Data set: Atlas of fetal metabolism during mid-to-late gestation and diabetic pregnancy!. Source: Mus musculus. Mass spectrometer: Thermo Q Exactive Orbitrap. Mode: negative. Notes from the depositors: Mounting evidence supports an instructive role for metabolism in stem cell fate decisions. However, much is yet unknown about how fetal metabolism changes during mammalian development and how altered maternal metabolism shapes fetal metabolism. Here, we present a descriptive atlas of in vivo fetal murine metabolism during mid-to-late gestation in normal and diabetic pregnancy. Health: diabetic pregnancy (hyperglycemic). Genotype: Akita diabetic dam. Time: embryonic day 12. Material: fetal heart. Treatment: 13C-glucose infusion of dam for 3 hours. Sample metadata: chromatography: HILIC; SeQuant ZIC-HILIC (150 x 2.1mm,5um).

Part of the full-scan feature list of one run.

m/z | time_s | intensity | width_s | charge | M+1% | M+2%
121.028 | 63 | 4.6e5 | 41 | - | - | -
885.546 | 83 | 2.5e6 | 17 | 1 | 56 | 20
883.530 | 83 | 1.1e6 | 14 | 1 | 55 | -
971.568 | 83 | 7.2e5 | 11 | - | - | -
834.524 | 83 | 4.7e5 | 14 | - | - | -
747.514 | 83 | 4.6e5 | 20 | - | - | -
681.293 | 86 | 1.1e6 | 17 | 1 | 34 | -
762.505 | 86 | 4.9e5 | 11 | - | - | -
857.515 | 86 | 4.9e5 | 17 | - | - | -
77.478 | 86 | 4.6e5 | 16 | - | - | -
748.522 | 86 | 4.1e5 | 17 | - | - | -
722.510 | 86 | 3.6e5 | 28 | - | - | -
486.398 | 86 | 2.6e5 | 22 | - | - | -
766.533 | 86 | 2.6e5 | 17 | - | - | -
485.280 | 89 | 2.2e8 | 22 | 1 | 32 | 5
547.280 | 89 | 5.4e7 | 20 | 1 | 34 | 7
339.198 | 89 | 1.2e7 | 25 | 1 | 20 | 4
697.288 | 89 | 9.6e6 | 22 | 1 | 38 | 8
653.298 | 89 | 3.1e6 | 22 | 1 | 41 | 9
483.273 | 89 | 1.5e6 | 22 | 1 | 29 | -
283.214 | 89 | 1.4e6 | 14 | - | - | -
283.319 | 89 | 1.3e6 | 33 | - | - | -
842.551 | 89 | 1.0e6 | 33 | 1 | 45 | -
311.294 | 89 | 1.0e6 | 28 | 1 | 21 | -
818.551 | 89 | 9.0e5 | 33 | 1 | 54 | -
255.340 | 89 | 8.3e5 | 27 | - | - | -
255.120 | 89 | 7.9e5 | 16 | - | - | -
303.198 | 89 | 7.4e5 | 19 | - | - | -
820.567 | 89 | 7.3e5 | 39 | 1 | 62 | -
470.255 | 89 | 7.1e5 | 22 | - | - | -
866.550 | 89 | 6.3e5 | 22 | 1 | 55 | -
283.389 | 89 | 5.7e5 | 27 | - | - | -
868.566 | 89 | 5.2e5 | 20 | 1 | 66 | -
297.279 | 89 | 4.8e5 | 22 | - | - | -
469.246 | 89 | 4.7e5 | 25 | - | - | -
473.280 | 89 | 4.6e5 | 17 | - | - | -
321.209 | 89 | 4.6e5 | 19 | - | - | -
121.321 | 89 | 4.6e5 | 22 | - | - | -
255.174 | 89 | 4.4e5 | 14 | - | - | -
564.341 | 89 | 4.3e5 | 25 | - | - | -
